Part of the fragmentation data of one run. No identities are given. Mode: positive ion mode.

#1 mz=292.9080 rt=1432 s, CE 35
128.954 → 1000 | 226.937 → 102 | 292.908 → 223

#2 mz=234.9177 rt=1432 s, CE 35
128.954 → 1000

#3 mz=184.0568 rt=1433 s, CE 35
117.051 → 431 | 118.035 → 405 | 124.968 → 204 | 135.062 → 595 | 136.046 → 377 | 140.971 → 962 | 143.031 → 406 | 161.034 → 219 | 161.041 → 1000 | 161.059 → 337 | 178.934 → 347 | 179.052 → 462

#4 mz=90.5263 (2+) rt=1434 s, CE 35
56.966 → 606 | 60.045 → 48 | 63.697 → 50 | 66.021 → 39 | 67.511 → 264 | 70.066 → 90 | 72.045 → 55 | 72.082 → 1000 | 73.040 → 73 | 73.085 → 135 | 76.516 → 278 | 76.744 → 37 | 79.018 → 215 | 85.521 → 50 | 88.024 → 133 | 127.525 → 44 | 143.103 → 40 | 145.666 → 38 | 164.798 → 46

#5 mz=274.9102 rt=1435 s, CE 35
128.954 → 1000 | 234.918 → 51 | 274.910 → 73

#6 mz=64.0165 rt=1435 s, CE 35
54.409 → 762 | 56.892 → 1000 | 57.097 → 813

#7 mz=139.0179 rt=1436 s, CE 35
56.966 → 924 | 66.086 → 155 | 97.992 → 277 | 110.937 → 130 | 112.131 → 145 | 116.002 → 499 | 134.013 → 1000

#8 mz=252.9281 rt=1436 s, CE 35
128.954 → 1000 | 226.937 → 150 | 234.918 → 36

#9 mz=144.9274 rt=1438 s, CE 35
51.911 → 28 | 59.036 → 29 | 59.082 → 30 | 97.008 → 55 | 120.024 → 40 | 121.967 → 253 | 122.003 → 31 | 140.013 → 131 | 144.928 → 1000

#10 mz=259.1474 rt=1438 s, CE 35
50.020 → 173 | 53.033 → 149 | 56.972 → 161 | 98.957 → 158 | 169.083 → 161 | 178.878 → 170 | 184.814 → 167 | 215.963 → 562 | 215.977 → 1000

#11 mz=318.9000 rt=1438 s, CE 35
128.954 → 1000 | 234.918 → 54 | 274.910 → 254

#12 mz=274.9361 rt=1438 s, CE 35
128.954 → 1000 | 234.918 → 50

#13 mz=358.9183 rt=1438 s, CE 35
128.954 → 1000 | 234.918 → 22 | 340.882 → 55

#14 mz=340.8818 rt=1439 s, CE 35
128.954 → 1000 | 234.918 → 78 | 340.882 → 116

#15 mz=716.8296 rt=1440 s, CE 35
62.983 → 27 | 128.954 → 1000 | 340.882 → 59 | 358.893 → 20 | 446.846 → 246 | 464.858 → 26 | 486.839 → 592 | 499.829 → 64 | 504.850 → 31

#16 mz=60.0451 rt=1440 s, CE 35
60.045 → 1000 | 60.082 → 6

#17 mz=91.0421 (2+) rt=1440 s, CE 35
50.288 → 160 | 56.966 → 1000 | 60.612 → 142 | 63.411 → 157 | 67.511 → 414 | 68.723 → 138 | 71.591 → 146 | 72.494 → 150 | 73.040 → 161 | 74.671 → 150 | 74.693 → 146 | 76.516 → 394 | 94.049 → 138 | 100.025 → 270 | 102.998 → 174 | 128.190 → 151 | 136.414 → 155 | 149.057 → 154

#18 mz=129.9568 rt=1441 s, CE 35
62.983 → 188 | 66.088 → 5 | 78.040 → 6 | 129.957 → 1000

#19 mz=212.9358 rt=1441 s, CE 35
88.076 → 25 | 128.954 → 1000 | 168.947 → 20

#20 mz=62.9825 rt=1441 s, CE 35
56.189 → 11 | 62.983 → 1000

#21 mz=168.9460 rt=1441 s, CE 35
128.954 → 1000

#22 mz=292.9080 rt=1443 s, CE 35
128.954 → 1000 | 226.937 → 94 | 292.908 → 221

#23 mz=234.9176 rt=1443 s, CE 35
128.954 → 1000

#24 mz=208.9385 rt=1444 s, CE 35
128.954 → 1000

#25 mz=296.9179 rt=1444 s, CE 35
128.954 → 1000 | 208.939 → 21 | 214.011 → 254 | 214.023 → 49 | 234.918 → 275 | 252.928 → 30

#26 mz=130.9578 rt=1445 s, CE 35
62.983 → 152 | 130.958 → 1000

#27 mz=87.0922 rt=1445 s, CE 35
53.039 → 36 | 58.066 → 34 | 70.066 → 1000 | 87.092 → 275

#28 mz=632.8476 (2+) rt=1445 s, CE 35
128.954 → 640 | 214.331 → 26 | 234.918 → 27 | 340.882 → 96 | 358.893 → 30 | 446.846 → 1000 | 464.858 → 70 | 764.740 → 68

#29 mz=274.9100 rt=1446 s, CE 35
128.954 → 1000 | 234.918 → 51 | 274.910 → 72

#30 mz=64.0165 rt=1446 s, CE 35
50.635 → 802 | 52.792 → 1000 | 53.991 → 728 | 56.893 → 860 | 59.441 → 748 | 59.864 → 721

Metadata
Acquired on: Q Exactive
Study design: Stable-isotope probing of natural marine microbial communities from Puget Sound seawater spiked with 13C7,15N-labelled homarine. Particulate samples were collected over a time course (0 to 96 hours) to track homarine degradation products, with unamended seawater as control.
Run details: run type: pooled QC; method: HILIC positive mode DDA; material: Marine particulate matter; chromatography: HILIC; SeQuant ZIC- pHILIC (150 x 2.1mm,5um)
Project: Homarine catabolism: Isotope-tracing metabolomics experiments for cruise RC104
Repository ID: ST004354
